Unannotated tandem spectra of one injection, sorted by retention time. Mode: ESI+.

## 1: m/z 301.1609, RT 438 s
       m/z         RA
  240.1671        999
  283.1723        560
  255.2692        232
  245.0873        200
  241.0757        200
  284.2924        168
  269.1742        122
  265.2732        116
  243.0461        104
  285.0201         98

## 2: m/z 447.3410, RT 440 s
       m/z         RA
  289.2457        999
  429.1227        734
  430.2446        592
  307.1906        479
  431.1559        362
   99.1058        221
  390.9447        195
  406.0025        166
  437.9618        147
  362.0380        131

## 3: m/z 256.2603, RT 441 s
       m/z         RA
  238.1996        999
  239.1422        642
  240.0758        459
  220.1727        251
  214.9529        107
  241.0585         73
  161.0515         67
  198.1653         65
  213.0666         59
  221.1916         56

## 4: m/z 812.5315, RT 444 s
       m/z         RA
  627.5883        999
  605.5863        853
  725.5261        797
  207.9289        663
  714.6392        456
  454.3237        135
  528.3631        123
  803.3055         73
  645.5710         72
  726.2672         60

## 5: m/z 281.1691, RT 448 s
       m/z         RA
  263.1210        999
  182.1567        307
  235.1561        279
  245.2071        227
  264.0132        122
  249.0888         98
  217.1689         96
  161.0159         94
  239.1292         87
  183.1220         79

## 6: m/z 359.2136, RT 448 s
       m/z         RA
  318.8519        999
  269.9624        204
  328.8466        202
  267.9636        117
  105.0322        117
  121.0269        116
  229.9205         97
  319.8576         48
  239.0670         40
  300.8409         36

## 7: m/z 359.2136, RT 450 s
       m/z         RA
  341.2193        999
  239.0679        359
  342.2026        311
  299.0271        221
  301.2763        201
  318.0677        137
  323.2454        123
  246.1418        116
  317.1666        114
  350.8921        111

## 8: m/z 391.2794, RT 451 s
       m/z         RA
  279.1032        999
  148.9658        866
  113.0528        311
  261.1068        234
  166.9878        195
  373.1793         53
  374.2752         22
  260.0158         16
  331.1651         12
  355.2920         11

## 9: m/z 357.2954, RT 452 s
       m/z         RA
  316.8535        999
  267.9640        408
  115.0374        334
  326.8490        231
  343.0759        120
  315.1428         85
  105.0321         47
  227.9220         46
  297.1318         45
  317.8566         43

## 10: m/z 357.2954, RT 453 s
       m/z         RA
  245.0826        999
  114.9659        236
  339.1829        221
  341.0161        212
  132.9802        195
  227.1603        194
  340.2611        154
  297.1115        110
  113.0446         98
  348.8195         29

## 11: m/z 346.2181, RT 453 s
       m/z         RA
  119.0840        999
  113.0583        396
  226.2133        283
  267.9356        151
  108.0430        131
  346.2142        128
  140.9894         67
  318.8525         58
  228.2300         58
  204.1060         45

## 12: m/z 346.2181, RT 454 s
       m/z         RA
  301.0939        999
  113.0208        607
  329.2347        198
  328.1899        172
  226.1531         84
  286.0961         65
  311.2198         46
  302.0718         46
  227.1360         26
  247.2452         24

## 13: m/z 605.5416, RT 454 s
       m/z         RA
  605.5412        999
   95.0844        358
  109.0998        312
   97.1000        182
  121.0997        168
  265.2488        165
  135.1149        164
  111.1155        131
  123.1151        130
  247.2389         97

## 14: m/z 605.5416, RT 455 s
       m/z         RA
  588.2189        999
  265.2431        423
  587.0828        407
  570.0967        278
  561.3708        253
  545.1260        242
  531.6420        224
  568.9976        167
  460.0620        149
  520.2036        147

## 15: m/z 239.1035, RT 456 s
       m/z         RA
  221.0988        999
  104.9739        389
  161.0471        157
  133.0125        125
  193.1019        115
  203.1244         73
  182.9720         70
  211.1025         65
  181.1057         63
  179.0109         42

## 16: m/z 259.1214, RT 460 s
       m/z         RA
  241.1199        999
  203.0258        795
  242.1414        671
  227.1618        562
  147.1064        471
  149.0796        198
  213.0762        188
  218.0645        185
  129.0754        171
  199.1243        152

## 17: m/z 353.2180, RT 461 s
       m/z         RA
  335.1567        999
  162.0357        924
  244.1234        219
  336.2333         44
  322.1934         34
  307.1758         23
  294.2068         18
  325.1912         17
  293.2051         15
  190.0548         14

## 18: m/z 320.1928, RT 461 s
       m/z         RA
  226.1126        999
  238.1514        748
  250.1511        693
  320.1909        428
  225.1089        344
  279.9536        274
   98.9834        248
  227.9206        168
  128.9520        162
  265.8663        143

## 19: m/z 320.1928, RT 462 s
       m/z         RA
  303.1610        999
  302.2408        531
  226.1339        228
  250.1858        210
  210.9726         93
  238.2237         84
  274.2434         80
  259.2591         79
  114.1343         77
  209.0248         75

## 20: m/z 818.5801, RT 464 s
       m/z         RA
  633.7169        999
  800.4186        278
  801.3373        242
  786.8899        216
  731.5443        199
  758.2538        137
  742.7595        133
  631.5423        130
  709.7677        125
  793.4547        107

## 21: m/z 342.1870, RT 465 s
       m/z         RA
  325.1664        999
  324.1823        769
  282.1734        234
  301.0299        204
  296.9541        202
  297.9306        201
  218.9859        161
  314.3233        139
  256.9607        137
  279.1664        124

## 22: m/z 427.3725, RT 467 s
       m/z         RA
  111.0426        999
  129.0528        776
  101.0584        576
  147.0628         78
  269.2077         69
  136.0606         54
  255.0521         40
  164.9172         34
  339.7350         27
  116.8890         26

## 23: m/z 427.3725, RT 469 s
       m/z         RA
  269.2170        999
  287.2372        310
  129.0591        136
  409.2967         60
  410.2775         44
  141.1288         33
  111.0582         32
  367.1210         22
  382.1063         13
  269.9505         11

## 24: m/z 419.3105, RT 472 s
       m/z         RA
  275.0041        999
  127.1320        426
  401.2856        328
  293.1310        291
  402.2318        141
  149.0534        136
   85.0767         97
  359.1472         82
  376.4202         56
  375.3115         53

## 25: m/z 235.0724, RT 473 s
       m/z         RA
  235.0719        999
  207.0775        550
  105.0322        290
  193.0177         87
  191.0827         51
  193.0981         40
  156.9972         26
  217.1921         23
  217.0974         20
  128.9518         19

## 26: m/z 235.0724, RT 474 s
       m/z         RA
  193.0657        999
  217.1651        480
  105.0874        139
  175.1861        120
  191.1059         65
  179.1218         64
  207.1319         54
  165.1714         46
  189.2120         45
  176.1309         37

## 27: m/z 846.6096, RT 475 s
       m/z         RA
  661.6126        999
  564.2095        227
  562.3102        115
  759.6398        108
  828.3029        106
  802.6510         62
  289.2852         52
  561.2346         46
  761.7567         41
  764.8246         39

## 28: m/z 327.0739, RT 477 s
       m/z         RA
  250.9469        999
  309.1606        204
  174.9709         93
  267.0229         87
  269.2672         61
  310.2385         60
  253.2411         48
  105.0119         34
  283.1331         33
  285.0425         31

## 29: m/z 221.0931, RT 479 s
       m/z         RA
  203.1039        999
  161.1102        388
  193.1998        324
   97.1180        146
  147.1875        136
  142.9578        131
  180.0129        120
  151.0877        115
  139.0134        114
  179.1268        111

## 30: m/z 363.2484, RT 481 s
       m/z         RA
  247.0040        999
   99.1366        257
  345.0067        241
  302.9977        220
  265.1543        159
  149.0387        150
  346.0658        102
  304.0320         44
  227.1888         34
  327.1445         30

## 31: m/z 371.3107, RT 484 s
       m/z         RA
  195.0332        999
  111.0426        440
  268.2597        391
  129.0528        350
  116.9665        191
  269.1261        175
  101.0584        165
  147.0631        101
  138.9908         91
  361.9566         87

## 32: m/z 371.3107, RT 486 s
       m/z         RA
  259.1493        999
  129.0380        280
  241.1373        259
  147.0384        231
  355.1025        229
  268.2689        149
  353.1624        115
  329.1223         87
  354.1845         63
  269.1886         51

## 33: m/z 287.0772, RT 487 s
       m/z         RA
  177.0724        999
  269.1100        294
  259.2120         84
  241.1734         73
  213.1107         49
  223.1409         48
  227.0801         48
  281.0533         35
  173.1532         32
  224.9427         31

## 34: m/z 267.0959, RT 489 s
       m/z         RA
  224.9757        999
  227.9221        686
  237.9174        185
  179.0329         70
  267.0984         59
  209.9114         48
  249.1804         29
   98.9831         29
  138.9909         25
  223.9763         25

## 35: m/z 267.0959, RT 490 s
       m/z         RA
  249.1815        999
  235.1484        120
  231.1757        112
  193.1444         85
  207.2632         77
  211.1621         62
  209.2434         57
  221.1682         55
  191.1547         53
  123.1402         50

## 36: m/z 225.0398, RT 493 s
       m/z         RA
  105.0321        999
  209.0255        439
  166.9548        334
  211.0052        268
  100.1108        241
  147.0419        126
  197.0928        125
  207.1699        113
  109.1000         98
  165.0523         96

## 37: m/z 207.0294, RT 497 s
       m/z         RA
  207.0298        999
   91.0531        491
  129.0683        436
  189.1610        337
  164.9278        257
  165.1110        175
  179.0827        138
  161.1302        116
  140.9893        109
  165.0006        105

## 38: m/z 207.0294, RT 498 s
       m/z         RA
  189.1471        999
  149.1898        466
  123.0234        370
  203.0016        347
  151.0465        300
  129.0936        245
   91.0900        221
  204.2601        161
  190.0703        103
  201.1125        100

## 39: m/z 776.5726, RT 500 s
       m/z         RA
  591.5927        999
  776.5759        518
  758.4196        282
  740.1930        115
  759.4928        110
  732.2571         59
  642.2960         46
  592.5436         42
  645.3616         41
  432.4274         38

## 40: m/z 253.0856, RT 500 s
       m/z         RA
  133.0630        999
  229.9204        966
   91.0531        469
  193.0984        368
  105.0322        368
  235.1086        361
  168.9815        333
  175.0730        320
  225.1451        249
  239.9154        245

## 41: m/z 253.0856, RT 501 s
       m/z         RA
  235.1780        999
  192.9622        427
  211.0351        358
  194.9630        356
  217.1907        213
  207.2221        141
  209.1701         73
  221.1531         69
  175.0001         66
  236.0608         56

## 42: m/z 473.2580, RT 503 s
       m/z         RA
  455.3074        999
  413.2304        989
  428.9397        581
  415.2936        557
  456.3302        540
  417.2146        449
  325.1343        363
  401.1399        284
  409.8696        277
  388.1593        276

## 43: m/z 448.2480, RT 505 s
       m/z         RA
  431.1827        999
  112.9867        163
  301.1819        147
  359.1929         55
  430.0757         52
  308.0887         22
  432.1185         15
  406.0762         15
  384.8442         14
  407.3679         11

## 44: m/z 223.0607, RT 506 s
       m/z         RA
  207.0264        999
  205.2353        530
  177.1787        284
  145.1174         83
  167.1693         68
  187.2211         55
  195.1696         48
  105.0952         45
  208.9532         35
  165.1168         27

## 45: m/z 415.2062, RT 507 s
       m/z         RA
  119.0423        999
  295.1015        410
  397.1234        190
  127.0893         90
  279.1662         74
  277.0744         55
  293.1208         47
  299.2350         47
  133.0311         46
  354.2037         44

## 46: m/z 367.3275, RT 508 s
       m/z         RA
  309.0181        999
  349.2898        925
  340.1018        354
  350.2423        241
  335.1596        125
  323.1920         72
  307.2244         62
  247.0958         60
  321.2155         53
  221.0203         33

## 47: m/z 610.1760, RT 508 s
       m/z         RA
  422.9941        999
  555.0854        949
  356.0659        399
  355.0647        286
  147.1145        106
  285.0055        103
  149.0424         98
  221.0803         89
  499.0231         72
  286.0053         67

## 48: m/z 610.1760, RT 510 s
       m/z         RA
  555.1029        999
  356.1801        369
  355.0852        253
  593.1892         76
  578.1841         51
  594.3641         45
  526.0754         35
  372.1801         29
  281.1109         23
  499.0691         23

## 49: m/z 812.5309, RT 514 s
       m/z         RA
  627.6556        999
  605.6302        990
  207.9936        803
  725.5210        690
  714.6409        496
  454.3520         84
  530.4349         69
  341.3231         45
  752.4200         44
  795.6714         42

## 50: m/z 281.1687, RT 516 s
       m/z         RA
  263.1070        999
  245.1506        228
  203.0490        146
  235.1844        143
  161.0409        108
  207.1285         77
  221.2028         77
  253.2121         67
  249.1277         65
  223.1342         55

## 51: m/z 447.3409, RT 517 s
       m/z         RA
  289.1068        999
  391.0565        807
  307.0876        590
  429.1921        578
  431.0930        548
  430.2324        518
  141.0595        364
  415.2914        207
  387.9943        135
  438.2640        133

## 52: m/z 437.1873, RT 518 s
       m/z         RA
  324.9388        999
  323.0118        538
  419.1828        319
  402.4366        251
  377.1357        221
  379.0278        219
  392.3084        182
  376.1491        111
  407.2545        104
  394.3449        102

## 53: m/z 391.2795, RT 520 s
       m/z         RA
  279.0696        999
  148.9367        839
  113.0102        308
  260.9684        253
  166.9309        238
   71.0460         81
  373.2334         44
  374.1828         24
  330.9358         18
  193.1013         13

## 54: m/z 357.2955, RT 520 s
       m/z         RA
  316.8538        999
  115.0375        280
  267.9640        276
  326.8487        198
  227.9216        106
  315.1433         98
  105.0321         82
  297.1336         81
  185.0097         60
  317.8559         51

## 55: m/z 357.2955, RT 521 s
       m/z         RA
  245.0839        999
  114.9726        319
  339.0860        283
  341.0877        278
  297.0927        239
  132.9872        215
  227.1723        143
  340.1205        105
  113.1408         82
  311.3197         63

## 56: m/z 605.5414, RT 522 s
       m/z         RA
  605.5411        999
   95.0843        428
  109.0997        310
   97.0999        228
  121.0994        209
  265.2487        204
  135.1148        150
  123.1152        143
  111.1153        128
  149.1302         90

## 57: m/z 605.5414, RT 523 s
       m/z         RA
  587.4686        999
  588.3109        838
  545.2930        669
  265.3084        505
  597.4243        373
  560.2333        265
  267.2427        244
  561.8609        190
  570.3458        190
  475.1858        174

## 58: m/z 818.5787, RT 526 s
       m/z         RA
  783.3770        999
  633.7072        914
  671.4137        190
  729.4279        179
  731.6982        149
  800.5778        101
  786.7168         85
  801.5618         62
  619.6541         58
  811.0558         57

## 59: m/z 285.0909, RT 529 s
       m/z         RA
  267.1956        999
  239.1326        728
  229.0637        305
  268.1331        270
  249.2440        183
  225.0375        179
  269.0061        148
  243.1685        148
  223.0226        109
  257.1047         87

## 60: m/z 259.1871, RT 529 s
       m/z         RA
  175.1091        999
  241.1511        971
  203.0547        690
  241.1214        663
  164.0831        591
  128.9515        530

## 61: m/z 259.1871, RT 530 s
       m/z         RA
  241.1139        999
  146.9872        705
  199.1627        270
  242.1703        214
  213.1011        108
  129.0786         87
  217.0189         80
  218.9023         69
  191.0934         66
  159.1447         56

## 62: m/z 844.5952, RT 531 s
       m/z         RA
  659.6080        999
  826.1353        205
  809.4242        107
  757.5702        100
  827.7244         85
  796.2122         67
  725.2258         53
  801.0298         52
  364.7728         51
  818.1733         50

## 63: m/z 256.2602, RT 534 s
       m/z         RA
  239.1436        999
  238.1865        556
  221.1707        408
  203.1657        230
  159.1359        161
  214.0876        132
  161.1275        130
  239.9858         94
  162.0417         81
  197.1783         74

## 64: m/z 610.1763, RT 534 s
       m/z         RA
  355.0648        999
  221.0811        245
  299.0573        131
  285.0055        124
  281.0467        112
  415.0309        105
  149.0427        103
  239.0915         87
  400.9789         71
  489.0505         41

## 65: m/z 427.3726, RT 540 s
       m/z         RA
  111.0426        999
  129.0529        682
  101.0584        504
  409.2221        135
  318.8527         55
  136.0600         45
  147.0634         45
  269.2068         44
  373.1487         31
  128.9507         26

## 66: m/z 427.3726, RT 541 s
       m/z         RA
  269.1399        999
  287.2559        254
  128.9796        143
  409.2879         68
  410.1333         57
  367.0085         34
  111.0854         30
  418.6855         17
  392.3029         16
  411.1650         16

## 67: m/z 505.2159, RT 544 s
       m/z         RA
  505.2117        999
  487.3470        895
  496.4163        839
  486.5565        378
  488.3911        353
  460.9145        324
  403.3073        323
  385.1140        280
  473.1653        273
  420.1900        249

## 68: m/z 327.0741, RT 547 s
       m/z         RA
  251.0305        999
  105.0962        336
  223.1120        270
  309.2327        257
  205.1115        198
  267.0996        151
  207.1404        111
  253.1581         83
  299.2385         72
  174.9498         62

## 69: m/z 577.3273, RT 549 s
       m/z         RA
  415.2766        999
  416.2281        207
  560.1956        141
  569.3568        108
  558.7298         93
  517.3434         78
  519.2701         72
  559.3674         70
  265.2404         51
  568.5132         51

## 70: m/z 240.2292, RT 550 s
       m/z         RA
  222.1552        999
  223.1305        810
  212.2002        327
  195.0753        244
  224.1154        211
  197.1479        179
  198.2028        168
  145.9619        160
  199.0268        159
  181.1442        156

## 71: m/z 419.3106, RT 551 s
       m/z         RA
  275.0281        999
  127.1097        450
  293.1685        345
  401.2527        290
  402.0756        142
  149.0611         98
  383.3489         78
  359.0822         77
  265.2202         72
  301.1474         45

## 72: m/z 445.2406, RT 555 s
       m/z         RA
  429.0499        999
  427.5249        591
  436.6533        246
  428.4325        182
  385.0331        142
  403.0870        136
  360.1638        115
  371.4211         95
  401.7689         79
  367.3591         75

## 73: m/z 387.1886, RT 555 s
       m/z         RA
  331.1262        999
  175.0130        163
  275.0641        102
  231.0749         92
  387.1880         88
  101.0585         19
  227.0440         16

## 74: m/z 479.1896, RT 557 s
       m/z         RA
  423.0863        999
  449.2051        307
  479.1832        130
  369.2222        124
  461.0030         72
  424.1534         53
  447.2834         52
  419.0922         42
  393.1723         38
  367.1471         35

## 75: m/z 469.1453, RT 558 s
       m/z         RA
  451.2905        999
  460.3401        262
  450.3012        151
  408.6953        126
  406.0302        124
  409.3971        109
  184.2161        102
  411.0764         84
  441.9861         80
  384.3245         76

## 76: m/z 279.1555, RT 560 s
       m/z         RA
  149.0215        999
  191.0672        877
  261.1426        791
  177.0517        629
  105.0324        573
   95.0845        441
  261.2183        382
  137.0948        351
  109.0997        323
  123.1153        312

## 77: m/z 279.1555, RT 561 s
       m/z         RA
  205.0170        999
  261.1708        248
  167.0280        114
  219.0879        109
  243.2351         75
  149.1710         74
  262.3178         71
  233.1678         55
  203.0164         41
  161.1905         37

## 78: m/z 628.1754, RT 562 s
       m/z         RA
  611.1484        999
  555.0867        608
  422.9947        131
  499.0252         41

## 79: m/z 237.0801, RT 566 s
       m/z         RA
  116.9665        999
  195.0332        957
  134.9767        116
  191.0827         47
  209.0932         45
  227.9219         34
  152.9871         32
  219.0773         21
  105.0321         21
  219.1342         16

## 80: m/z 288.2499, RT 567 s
       m/z         RA
  106.0849        999
  227.1971        391
  288.2490        191
  178.0684        104
  270.2389         53
  177.0649         40
  265.9373         18
   95.0846         11

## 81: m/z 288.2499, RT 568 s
       m/z         RA
  106.0178        999
  227.2048        492
  270.1732        283
   88.0580        161
  271.1193        109
  279.3133         28
  177.0702         28
  204.0821         21
  240.1600         21
  185.0912         20

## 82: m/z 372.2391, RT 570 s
       m/z         RA
  325.1296        999
  260.1995        149
  355.2764        107
  205.1240         89
  251.9980         86
  354.1649         74
  259.2119         72
  356.1042         60
  147.0716         51
  283.3415         35

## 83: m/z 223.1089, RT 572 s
       m/z         RA
  205.1446        999
  177.0607        342
  195.1157        238
  105.0833        184
  207.0042        174
  145.0359        158
  149.1407         88
  135.1451         81
  163.0465         79
  147.1113         68

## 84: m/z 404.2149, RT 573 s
       m/z         RA
  387.0964        999
  386.1845        983
  343.9726        416
  395.8097        353
  361.1757        197
  321.9416        156
  305.1604        144
  343.3641        136
  327.9178        127
  388.1931        123

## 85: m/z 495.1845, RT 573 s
       m/z         RA
  439.1217        999
  369.1771        981
  495.1829        787
  313.1153        565
  181.0233        322
  283.1052        172
  179.0441        115
  195.0387         90
  127.0137         83
  209.0542         77

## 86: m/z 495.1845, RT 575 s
       m/z         RA
  439.1068        999
  369.1855        174
  440.1250         50
  437.2908         28
  477.4580         23
  410.2226         20
  313.0900         18
  385.2096         16
  476.7259         13
  478.4506         13

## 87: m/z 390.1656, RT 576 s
       m/z         RA
  372.0955        999
  333.1950        351
  334.1771        285
  373.1859        271
  325.2035        190
  335.0782        183
  329.2036         87
  308.1678         54
  354.3508         49
  327.0647         36

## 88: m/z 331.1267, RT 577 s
       m/z         RA
  331.1259        999
  175.0129        675
  231.0747        196
  275.0640        183
  101.0584         65
  227.0433         54
   98.9828         25
  181.0235         16
  108.0430          8
  211.1274          7

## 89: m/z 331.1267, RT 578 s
       m/z         RA
  275.0309        999
  175.0441        612
  231.1007        388
  253.0356        262
  313.0818        218
  255.0715        154
  211.1898        106
  210.1327         87
  203.1429         83
  299.3057         56

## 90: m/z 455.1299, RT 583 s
       m/z         RA
  455.1242        999
  375.3163        109
  437.2593        101
  395.3586         56
  397.2728         51
  445.8525         44
  410.9088         44
  423.3596         35
  249.1164         35
  438.3923         31

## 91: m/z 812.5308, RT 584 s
       m/z         RA
  627.5250        999
  725.5339        919
  207.9013        707
  605.7061        650
  714.6190        559
  795.5443         99
  727.3011         83
  794.0603         53
  726.3522         52
  768.1412         51

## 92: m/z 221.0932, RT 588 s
       m/z         RA
  203.1154        999
  193.1238        935
  179.0957        155
  142.9743        143
  175.1565        119
  123.1611        111
  217.9825         94
  165.1074         69
  178.1763         63
  116.9860         56

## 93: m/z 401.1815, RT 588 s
       m/z         RA
  361.9572        999
  383.3242        743
  102.1059        483
  280.0827        369
  217.2330        362
  333.9536        337
  214.1615        334

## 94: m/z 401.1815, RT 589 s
       m/z         RA
  383.2153        999
  392.7570        464
  384.2841        243
  340.7390        184
  357.3100        124
  341.4025        123
  365.3987        116
  213.1091        109
  343.2465        106
  358.9906        101

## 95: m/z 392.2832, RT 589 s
       m/z         RA
  149.0213        999
  150.0247        499
  337.0188        261
  336.0448         81
  167.0318         78
  168.0345         73
  333.1801         63
  383.7109         34
  369.1310         32
  117.0690         32

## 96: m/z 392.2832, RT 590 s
       m/z         RA
  280.1121        999
  148.9304        855
  279.0746        656
  149.9281        384
  374.2065        366
  262.0601        251
  375.1677        235
  113.0388        173
  167.9565        101
  166.9847         91

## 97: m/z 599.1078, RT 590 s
       m/z         RA
  599.1072        999
  216.1197        918
  184.1669        772
  298.1974        600
  385.2629        288
  499.2924        271
  302.1912        150
  201.7750         95
   91.0637         86
  262.1278         84

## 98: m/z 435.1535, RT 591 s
       m/z         RA
   98.9829        999
  435.1529        496
  147.0783        379
  210.9469        119
  283.0479         77
  246.9983         68
  379.0909         65
  147.1144         59
  244.9937         53
  359.1510         48

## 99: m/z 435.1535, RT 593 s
       m/z         RA
  322.9127        999
  403.1526        711
  320.9894        538
  324.9737        333
  377.1689        163
  417.3760        145
  379.1910        134
  390.2435         88
  210.9923         82
  321.9885         52

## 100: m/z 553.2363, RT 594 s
       m/z         RA
  495.2509        999
  535.3043        498
  536.2884        258
  465.1111        137
  508.9817        129
  493.0922        127
  497.0813        118
  512.0084        106
  442.0612         89
  493.9406         77

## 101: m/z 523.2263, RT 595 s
       m/z         RA
  108.0430        999
  505.0926         90
  412.0368         79
  452.9423         72
  176.1022         68
  260.1120         62
  228.7362         54
  382.2287         50

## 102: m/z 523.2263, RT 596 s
       m/z         RA
  505.1064        999
  465.1241        303
  506.2797        239
  463.2061        126
  514.5685         83
  480.0479         82
  479.2923         75
  449.2631         65
  512.1122         52
  437.7784         50

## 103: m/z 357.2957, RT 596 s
       m/z         RA
  316.8539        999
  105.0322        464
  267.9642        416
  115.0375        252
  326.8491        245
  341.0129         80
  311.1403         62
  339.1336         59
  227.9223         54
  287.0015         54

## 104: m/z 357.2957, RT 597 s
       m/z         RA
  245.1207        999
  339.1335        703
  341.0895        521
  114.9918        324
  133.0795        143
  235.1221        125
  227.1439        120
  311.2202         91
  261.2261         71
  340.2346         71

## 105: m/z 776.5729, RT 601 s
       m/z         RA
  591.6918        999
  759.4373        129
  767.3402        106
  383.3568         78
  758.6433         72
  583.2866         64
  733.5499         52
  318.1506         45
  741.4211         43
  291.3236         42

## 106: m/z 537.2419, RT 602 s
       m/z         RA
  520.1149        999
  403.1392        204
  504.1083        196
  479.3232        181
  281.0825        120
  518.9789         95
  528.6550         60
  503.2702         59
  282.1268         59
  521.0491         39

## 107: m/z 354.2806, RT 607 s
       m/z         RA
  103.0104        999
  175.0493        821
  337.0838        549
  119.0204         14
  309.8914         14
  319.2212         11

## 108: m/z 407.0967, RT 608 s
       m/z         RA
  351.0660        999
  389.1717        668
  344.2314        225
  366.1751        174
  371.2368        153
  347.2648        126
  361.3275        121
  372.2074        116
  352.0507         96
  390.2267         94

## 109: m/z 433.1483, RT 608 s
       m/z         RA
   98.9829        999
  433.1478        519
  210.9471        143
  244.9938        136
  208.9502        111
  332.1292         92
  147.1147         90
  377.0862         88
  321.0241         60
  388.1913         52

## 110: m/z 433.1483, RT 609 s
       m/z         RA
  320.8880        999
  322.8293        635
  388.1702        501
  377.0743        171
  318.9357        148
  210.9278         75
  208.8684         68
  387.2228         57
  279.2143         28
  335.2538         21

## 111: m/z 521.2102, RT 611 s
       m/z         RA
  503.1801        999
  504.2788        732
  465.1662        592
  461.1933        590
  477.4848        250
  505.1167        245
  436.1324        221
  480.0374        168
  478.2336        163
  513.4774        162

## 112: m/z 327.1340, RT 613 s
       m/z         RA
  104.9604        999
  207.0288        729
  205.0085        279
  309.1802        111
  250.9186        109
  128.9474         56
  249.0802         55
  310.1410         19
  221.1015         17
  266.8748         13

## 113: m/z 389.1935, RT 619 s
       m/z         RA
  333.1040        999
  222.0966        317
  332.1299        302
  220.9721        174
  298.0941        118
  371.2133         88
  326.0714         57
  389.1992         53
  331.1353         43
  344.1600         40

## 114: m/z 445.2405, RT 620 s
       m/z         RA
  429.1223        999
  427.2903        641
  436.7203        484
  428.2792        371
  387.2276        176
  415.1888        147
  333.1442        139
  312.2006        126
  418.2015        105
  179.1003         92

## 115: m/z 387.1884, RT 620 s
       m/z         RA
  331.1262        999
  175.0130        125
  387.1883        104
  275.0643         91
  231.0749         76
  101.0586         16
  227.0436         11

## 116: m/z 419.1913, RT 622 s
       m/z         RA
  275.0991        999
  127.0911        524
  293.1967        478
  401.2472        295
  402.1199        169
  148.9600        158
  299.3060         92
  373.4116         80
  374.4304         55
  358.9261         54

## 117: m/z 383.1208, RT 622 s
       m/z         RA
  247.0693        999
  109.0995         92
  318.8531         65
  365.1493         36
  342.8519         36
  270.2381         35
  155.1045         34
  105.0328         29
  316.8544         27
  263.0652         21

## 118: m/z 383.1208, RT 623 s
       m/z         RA
  246.9881        999
  261.0131        423
  365.0509        136
  263.0215         75
  366.1292         58
  322.9988         29
  339.1868         23
  340.0121         20
  337.2370         15
  347.4060         12

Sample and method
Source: Homo sapiens
Mass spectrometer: LTQ Orbitrap Velos
Preparation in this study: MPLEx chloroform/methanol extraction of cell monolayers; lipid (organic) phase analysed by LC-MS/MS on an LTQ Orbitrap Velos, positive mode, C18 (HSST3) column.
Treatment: pandemic H1N1 influenza virus (Cal04)
Strain: Calu-3
Method: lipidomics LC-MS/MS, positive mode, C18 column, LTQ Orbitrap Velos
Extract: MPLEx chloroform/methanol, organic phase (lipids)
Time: 24 h
Material: cultured lung cells, lipid extract
Title: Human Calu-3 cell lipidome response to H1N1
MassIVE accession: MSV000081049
